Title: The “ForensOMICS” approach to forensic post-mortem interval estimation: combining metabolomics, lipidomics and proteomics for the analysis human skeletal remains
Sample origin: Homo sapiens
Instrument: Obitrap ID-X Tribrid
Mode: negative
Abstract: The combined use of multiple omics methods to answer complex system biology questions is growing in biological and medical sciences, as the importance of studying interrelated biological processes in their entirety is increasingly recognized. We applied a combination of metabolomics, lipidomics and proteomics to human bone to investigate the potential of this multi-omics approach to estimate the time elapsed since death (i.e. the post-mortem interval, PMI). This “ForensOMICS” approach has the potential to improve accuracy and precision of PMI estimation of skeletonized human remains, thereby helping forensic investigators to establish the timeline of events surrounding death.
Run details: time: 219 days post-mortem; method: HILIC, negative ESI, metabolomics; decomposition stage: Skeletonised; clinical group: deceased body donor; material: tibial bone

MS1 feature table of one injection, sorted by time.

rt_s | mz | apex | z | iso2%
211 | 688.414 | 2.9e4 | - | -
212 | 689.518 | 1.1e5 | 1 | -
212 | 779.550 | 7.9e4 | 1 | -
212 | 1059.862 | 5.9e4 | 1 | -
212 | 829.535 | 5.0e4 | 1 | -
212 | 648.401 | 3.9e4 | - | -
212 | 1024.592 | 3.4e4 | - | -
212 | 800.360 | 3.2e4 | 1 | -
212 | 983.700 | 3.1e4 | - | -
212 | 862.392 | 4.5e4 | - | -
213 | 1021.597 | 1.2e5 | 1 | -
213 | 633.434 | 4.4e4 | - | -
214 | 572.433 | 1.2e5 | 1 | -
214 | 729.499 | 5.1e4 | - | -
214 | 1008.605 | 2.9e4 | - | -
214 | 461.398 | 1.6e5 | 1 | -
214 | 395.351 | 7.3e4 | 1 | -
214 | 445.221 | 5.0e4 | 1 | -
214 | 751.570 | 5.0e4 | - | -
214 | 555.461 | 3.9e4 | - | -
214 | 1026.602 | 3.1e4 | - | -
214 | 840.572 | 2.9e4 | - | -
215 | 471.258 | 4.1e4 | 1 | -
215 | 608.468 | 2.8e4 | - | -
215 | 495.219 | 1.6e5 | 1 | -
215 | 444.222 | 1.0e5 | - | -
215 | 466.243 | 8.9e4 | 1 | -
216 | 597.482 | 8.2e4 | 1 | -
216 | 770.445 | 5.4e4 | 1 | -
216 | 752.574 | 2.9e4 | - | -
216 | 409.135 | 2.9e4 | - | -
216 | 665.508 | 7.7e4 | - | -
216 | 1047.616 | 7.5e4 | 1 | 31
216 | 702.457 | 7.4e4 | 1 | -
216 | 533.455 | 2.8e4 | - | -
218 | 423.382 | 3.0e4 | - | -
218 | 1076.673 | 7.0e4 | 1 | 46
218 | 751.512 | 4.9e4 | - | -
218 | 681.478 | 4.2e4 | 1 | -
218 | 666.511 | 3.7e4 | - | -
218 | 1040.697 | 2.9e4 | 1 | -
219 | 457.367 | 4.0e4 | - | -
219 | 508.471 | 3.6e4 | 1 | -
219 | 819.513 | 2.7e4 | - | -
219 | 777.496 | 1.4e5 | 1 | -
219 | 602.443 | 1.3e5 | 1 | -
219 | 761.540 | 9.7e4 | - | -
219 | 625.411 | 9.5e4 | 1 | -
219 | 748.521 | 7.0e4 | 1 | -
219 | 1159.610 | 5.4e4 | 1 | 81
219 | 754.543 | 4.1e4 | 1 | -
219 | 663.502 | 3.9e4 | - | -
219 | 1103.692 | 3.0e4 | - | -
219 | 625.150 | 3.0e4 | - | -
220 | 439.091 | 9.2e4 | 1 | 30
220 | 1011.588 | 8.8e4 | 1 | 55
220 | 875.512 | 4.9e4 | 1 | -
220 | 1075.577 | 4.5e4 | - | -
221 | 597.395 | 5.8e4 | 1 | -
222 | 915.593 | 1.5e5 | 1 | 21
222 | 879.190 | 4.9e4 | 1 | 59
222 | 517.297 | 4.6e4 | - | -
222 | 1076.580 | 3.5e4 | 1 | -
222 | 523.362 | 2.9e4 | - | -
222 | 1030.591 | 2.7e4 | - | -
222 | 956.189 | 4.3e4 | - | -
222 | 421.275 | 4.0e4 | 1 | -
222 | 446.261 | 3.1e4 | - | -
223 | 716.529 | 7.4e4 | - | -
223 | 642.424 | 6.7e4 | - | -
223 | 955.188 | 4.1e4 | - | -
223 | 1069.167 | 4.0e4 | 1 | 70
223 | 624.420 | 3.2e4 | - | -
223 | 651.475 | 2.9e4 | - | -
223 | 957.188 | 4.9e4 | 1 | -
223 | 730.826 | 2.7e4 | - | -
224 | 412.121 | 6.9e4 | - | -
224 | 605.334 | 3.6e4 | - | -
224 | 1008.673 | 2.9e4 | - | -
224 | 354.278 | 1.5e5 | 1 | -
224 | 559.470 | 9.5e4 | - | -
224 | 772.374 | 8.3e4 | - | -
224 | 684.337 | 4.1e4 | - | -
224 | 663.401 | 3.4e4 | - | -
224 | 717.532 | 3.0e4 | - | -
226 | 642.434 | 1.2e5 | 1 | -
226 | 487.413 | 6.9e4 | 1 | -
226 | 710.423 | 6.0e4 | 1 | -
226 | 560.474 | 4.6e4 | - | -
226 | 778.410 | 3.9e4 | 1 | -
226 | 1007.671 | 3.8e4 | - | -
226 | 646.854 | 3.3e4 | - | -
226 | 846.399 | 3.1e4 | - | -
227 | 1149.611 | 1.5e5 | 1 | 39
227 | 742.544 | 8.6e4 | 1 | -
227 | 534.378 | 5.7e4 | - | -
227 | 989.628 | 4.0e4 | - | -
227 | 685.340 | 3.1e4 | - | -
227 | 809.470 | 7.3e4 | 1 | -
227 | 440.315 | 5.1e4 | 1 | -
